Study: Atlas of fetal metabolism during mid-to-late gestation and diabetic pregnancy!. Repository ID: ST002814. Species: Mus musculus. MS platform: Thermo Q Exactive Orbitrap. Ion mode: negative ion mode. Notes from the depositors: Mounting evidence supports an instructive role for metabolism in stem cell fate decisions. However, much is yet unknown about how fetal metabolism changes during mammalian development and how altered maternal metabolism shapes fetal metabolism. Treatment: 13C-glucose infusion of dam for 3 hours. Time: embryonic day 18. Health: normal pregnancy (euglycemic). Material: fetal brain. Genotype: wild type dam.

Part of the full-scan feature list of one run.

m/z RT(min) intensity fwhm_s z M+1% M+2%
162.066 22.69 1.2e4 14 - - -
189.076 22.69 1.1e4 100 - - -
118.039 22.69 1.1e4 100 - - -
334.041 22.69 1.0e4 153 - - -
130.040 22.69 9.7e3 48 - - -
411.956 22.69 9.6e3 48 - - -
120.995 22.69 9.4e3 170 - - -
198.916 22.69 9.2e3 152 - - -
155.044 22.69 9.1e3 86 - - -
149.045 22.69 8.9e3 34 - - -
121.050 22.69 8.9e3 51 - - -
94.028 22.69 8.5e3 97 - - -
188.938 22.74 1.5e5 183 - - -
184.966 22.74 1.2e5 200 - - -
228.930 22.74 1.1e5 176 - - -
206.948 22.74 6.4e4 176 - - -
166.956 22.74 6.3e4 186 - - -
162.958 22.74 4.7e4 169 - - -
294.902 22.74 3.5e4 37 - - -
334.893 22.74 1.6e4 37 - - -
166.044 22.74 1.5e4 69 - - -
240.869 22.74 1.1e4 110 - - -
116.938 22.74 1.1e4 200 - - -
272.921 22.74 9.4e3 40 - - -
440.004 22.74 8.5e3 20 - - -
117.927 22.80 5.3e4 75 - - -
143.914 22.80 4.2e4 26 - - -
377.981 22.80 2.7e4 33 - - -
376.858 22.80 2.6e4 165 - - -
114.932 22.80 2.0e4 75 - - -
192.910 22.80 1.3e4 30 - - -
124.039 22.80 1.2e4 260 - - -
100.021 22.80 1.1e4 403 - - -
118.925 22.80 1.0e4 68 - - -
256.914 22.80 1.0e4 155 - - -
354.877 22.85 5.2e4 165 - - -
195.904 22.85 3.9e4 30 - - -
221.153 22.85 3.1e4 20 - - -
414.843 22.85 2.7e4 30 - - -
272.882 22.85 2.5e4 30 - - -
194.938 22.85 2.1e4 51 - - -
525.970 22.85 1.7e4 23 - - -
311.294 22.85 1.6e4 37 - - -
447.993 22.85 1.3e4 158 - - -
372.913 22.85 1.1e4 20 - - -
355.999 22.85 1.1e4 51 - - -
388.890 22.85 1.1e4 23 - - -
436.824 22.85 9.3e3 23 - - -
330.858 22.85 8.7e3 47 - - -
328.923 22.91 1.5e5 165 1 14 9
406.900 22.91 1.1e5 26 1 21 11
490.871 22.91 1.1e5 20 - - -
297.151 22.91 9.8e4 20 1 20 -
492.868 22.91 8.7e4 17 - - -
314.884 22.91 7.9e4 158 - - -
154.945 22.91 7.7e4 30 - - -
339.198 22.91 7.1e4 23 1 22 -
173.956 22.91 6.6e4 30 - - -
235.120 22.91 6.3e4 23 1 18 -
174.953 22.91 3.8e4 30 - - -
292.190 22.91 3.7e4 23 - - -
494.865 22.91 3.4e4 17 - - -
182.929 22.91 3.4e4 52 - - -
392.861 22.91 3.3e4 26 - - -
134.971 22.91 3.0e4 51 - - -
332.894 22.91 3.0e4 168 - - -
318.903 22.91 2.8e4 20 - - -
316.905 22.91 2.6e4 16 - - -
207.010 22.91 2.4e4 20 - - -
336.866 22.91 2.0e4 207 - - -
361.258 22.91 1.9e4 23 - - -
316.043 22.91 1.8e4 85 - - -
428.870 22.91 1.5e4 17 - - -
253.143 22.91 1.5e4 26 - - -
148.951 22.91 1.3e4 37 - - -
94.982 22.91 1.3e4 102 - - -
547.952 22.91 1.2e4 26 - - -
235.132 22.91 1.1e4 16 - - -
207.049 22.91 9.5e3 30 - - -
207.137 22.91 9.1e3 16 - - -
189.130 22.96 6.9e4 23 - - -
182.954 22.96 6.5e4 176 - - -
312.009 22.96 6.4e4 43 - - -
488.874 22.96 5.8e4 20 - - -
226.179 22.96 3.3e4 40 - - -
276.195 22.96 1.7e4 20 - - -
248.164 22.96 1.7e4 24 - - -
236.164 22.96 1.5e4 20 - - -
234.148 22.96 1.3e4 23 - - -
171.958 22.96 1.3e4 204 - - -
286.011 22.96 1.2e4 182 - - -
94.976 22.96 1.1e4 187 - - -
315.883 22.96 1.1e4 182 - - -
156.953 22.96 1.1e4 23 - - -
155.945 22.96 9.9e3 13 - - -
370.850 22.96 9.2e3 40 - - -
235.180 23.02 1.1e5 23 1 15 -
232.923 23.02 5.4e4 30 - - -
205.158 23.02 3.6e4 27 - - -
105.934 23.02 3.0e4 44 - - -
247.180 23.02 3.0e4 20 - - -
133.064 23.02 2.6e4 20 - - -
182.944 23.02 2.4e4 47 - - -
160.075 23.02 2.1e4 20 - - -
208.933 23.02 1.9e4 59 - - -
336.325 23.02 1.7e4 27 - - -
195.101 23.02 1.6e4 30 - - -
278.186 23.02 1.5e4 16 - - -
329.286 23.02 1.4e4 30 - - -
327.983 23.02 1.4e4 76 - - -
444.196 23.02 1.1e4 27 - - -
107.932 23.02 1.1e4 37 - - -
142.994 23.02 1.0e4 336 - - -
290.901 23.02 9.3e3 73 - - -
248.972 23.08 4.3e4 17 - - -
235.952 23.08 3.8e4 37 - - -
123.900 23.08 3.2e4 44 - - -
233.189 23.08 3.0e4 17 - - -
184.952 23.08 2.2e4 66 - - -
160.910 23.08 1.9e4 27 - - -
158.910 23.08 1.9e4 24 - - -
313.929 23.08 9.7e3 20 - - -
393.954 23.08 8.7e3 37 - - -
182.936 23.13 6.1e4 92 - - -
114.934 23.13 5.5e4 128 - - -
116.933 23.13 2.8e4 131 - - -
163.111 23.13 2.6e4 17 - - -
167.117 23.13 2.3e4 34 - - -
175.023 23.13 1.8e4 84 - - -
94.968 23.13 1.4e4 201 - - -
183.080 23.13 1.4e4 14 - - -
308.056 23.13 1.2e4 211 - - -
192.021 23.13 1.0e4 55 - - -
174.945 23.13 9.3e3 27 - - -
287.991 23.13 8.7e3 58 - - -
120.044 23.19 2.1e4 38 - - -
220.885 23.19 1.2e4 28 - - -
182.990 23.30 5.4e4 112 - - -
200.910 23.30 1.8e4 89 - - -
412.984 23.30 8.7e3 53 - - -
306.075 23.36 1.9e4 128 - - -
510.873 23.36 1.0e4 39 - - -
411.087 23.42 3.0e4 81 - - -
336.896 23.48 3.4e4 157 - - -
160.023 23.48 1.2e4 174 - - -
163.075 23.48 9.4e3 123 - - -
186.932 23.54 3.1e4 118 - - -
224.929 23.54 1.9e4 121 - - -
96.983 23.54 1.9e4 152 - - -
166.060 23.54 1.5e4 22 - - -
133.012 23.54 1.2e4 137 - - -
184.936 23.60 7.3e4 110 - - -
184.966 23.60 5.0e4 29 - - -
398.019 23.60 2.2e4 103 - - -
374.042 23.60 1.9e4 144 - - -
126.903 23.60 1.2e4 110 - - -
124.006 23.66 3.3e4 118 - - -
278.247 23.66 9.8e3 232 - - -
88.986 23.66 9.5e3 118 - - -
174.039 23.66 9.2e3 125 - - -
182.996 23.72 2.3e4 90 - - -
141.936 23.72 1.4e4 129 - - -
179.987 23.72 8.6e3 36 - - -
139.936 23.78 5.2e4 125 - - -
182.980 23.78 2.1e4 50 - - -
358.878 23.78 1.3e4 157 - - -
94.969 23.78 1.2e4 75 - - -
96.991 23.84 9.3e3 112 - - -
335.900 23.90 1.2e4 139 - - -
320.060 23.90 9.4e3 57 - - -
145.060 23.90 9.2e3 67 - - -
411.997 23.90 8.9e3 93 - - -
396.023 23.96 4.3e4 140 - - -
337.896 23.96 1.2e4 111 - - -
241.179 23.96 8.6e3 83 - - -
182.896 24.02 4.0e4 29 - - -
183.030 24.02 2.9e4 64 - - -
167.052 24.02 1.9e4 90 - - -
109.940 24.02 1.7e4 104 - - -
184.892 24.02 1.4e4 150 - - -
440.870 24.02 1.0e4 122 - - -
100.002 24.02 8.8e3 50 - - -
200.949 24.08 1.0e4 168 - - -
72.007 24.08 8.9e3 82 - - -
136.940 24.14 1.4e4 72 - - -
185.055 24.14 9.6e3 157 - - -
258.920 24.20 7.6e4 200 - - -
182.937 24.20 5.3e4 25 - - -
99.006 24.20 9.2e3 61 - - -
181.085 24.26 8.8e3 211 - - -
207.010 24.26 8.5e3 65 - - -
186.516 24.32 1.1e4 72 - - -
137.026 24.32 9.4e3 108 - - -
380.903 24.38 1.7e4 126 - - -
259.919 24.38 1.6e4 123 - - -
183.031 24.38 1.3e4 33 - - -
211.107 24.38 9.1e3 25 - - -
242.960 24.44 2.3e4 133 - - -
292.190 24.44 9.7e3 36 - - -
183.002 24.44 9.7e3 133 - - -
276.930 24.50 6.8e4 203 - - -
166.045 24.50 2.0e4 40 - - -
167.052 24.50 1.9e4 25 - - -
294.177 24.50 1.1e4 133 - - -
227.164 24.50 8.5e3 72 - - -
184.966 24.56 5.6e4 61 - - -
241.963 24.56 1.2e4 165 - - -
236.909 24.56 1.1e4 214 - - -
221.080 24.62 9.4e3 143 - - -
166.038 24.62 9.0e3 108 - - -
179.070 24.62 8.8e3 83 - - -
267.107 24.62 8.8e3 90 - - -
137.989 24.68 8.6e3 154 - - -
257.923 24.74 2.2e4 161 - - -
248.580 24.74 1.2e4 168 - - -
301.930 24.74 9.8e3 72 - - -
182.929 24.80 3.2e4 90 - - -
167.052 24.80 1.8e4 21 - - -
184.968 24.80 1.5e4 18 - - -
278.927 24.80 1.0e4 129 - - -
167.106 24.80 9.0e3 104 - - -
166.031 24.86 1.5e4 36 - - -
277.930 24.86 1.3e4 157 - - -
309.169 24.86 1.0e4 101 - - -
288.120 24.92 1.3e4 61 - - -
166.060 24.98 1.8e4 25 - - -
185.026 24.98 1.7e4 86 - - -
258.112 24.98 1.0e4 179 - - -
213.148 24.98 1.0e4 122 - - -
279.231 24.98 1.0e4 122 - - -
379.907 24.98 9.7e3 112 - - -
221.934 24.98 9.1e3 93 - - -
182.955 25.04 7.2e4 319 - - -
184.951 25.04 2.5e4 296 - - -
167.052 25.04 2.0e4 18 - - -
163.986 25.04 1.6e4 126 - - -
302.926 25.04 1.6e4 126 - - -
184.985 25.04 1.4e4 18 - - -
264.942 25.04 1.1e4 203 - - -
182.898 25.10 2.4e4 29 - - -
186.075 25.10 8.9e3 148 - - -
182.987 25.16 7.6e4 68 - - -
184.966 25.22 5.9e4 36 - - -
106.039 25.22 2.0e4 36 - - -
83.023 25.22 1.1e4 115 - - -
167.052 25.40 2.3e4 32 - - -
88.047 25.40 8.8e3 218 - - -
187.132 25.46 1.0e4 234 - - -
215.163 25.46 9.3e3 97 - - -
154.049 25.46 8.9e3 25 - - -
186.516 25.52 9.0e3 57 - - -
99.005 25.58 1.0e4 126 - - -
238.120 25.58 8.6e3 46 - - -
182.896 25.63 4.4e4 28 - - -
184.966 25.70 6.7e4 28 - - -
182.995 25.70 2.5e4 64 - - -
166.060 25.70 1.8e4 39 - - -
201.111 25.76 9.5e3 99 - - -
211.143 25.76 8.7e3 88 - - -
156.011 25.81 1.1e4 53 - - -
183.030 25.93 2.2e4 35 - - -
166.076 25.93 2.2e4 50 - - -
166.060 25.99 1.8e4 25 - - -
182.997 26.11 2.7e4 25 - - -
95.023 26.11 8.8e3 146 - - -
330.998 26.11 8.5e3 43 - - -
253.143 26.17 9.4e3 77 - - -
166.060 26.23 2.0e4 28 - - -
182.929 26.28 3.1e4 24 - - -
167.052 26.28 2.3e4 49 - - -
182.954 26.34 7.5e4 105 - - -
166.031 26.34 2.1e4 28 - - -
79.955 26.40 3.2e4 261 - - -
166.045 26.40 2.3e4 142 - - -
182.981 26.46 1.7e4 25 - - -
182.898 26.52 3.1e4 78 - - -
166.059 26.52 1.8e4 49 - - -
166.064 26.52 1.8e4 344 - - -
182.935 26.58 7.0e4 101 - - -
182.945 26.58 2.9e4 39 - - -
184.942 26.58 1.0e4 25 - - -
183.028 26.81 4.4e4 35 - - -
182.929 26.81 3.2e4 49 - - -
166.109 26.81 1.5e4 85 - - -
172.060 26.81 9.2e3 205 - - -
167.052 26.99 2.3e4 39 - - -
237.133 27.05 1.3e4 32 - - -
182.937 27.10 4.6e4 18 - - -
182.980 27.28 2.0e4 49 - - -
183.028 27.34 4.7e4 14 - - -
185.026 27.34 1.7e4 10 - - -
166.068 27.34 8.8e3 25 - - -
166.060 27.45 1.9e4 56 - - -
167.052 27.57 2.1e4 28 - - -
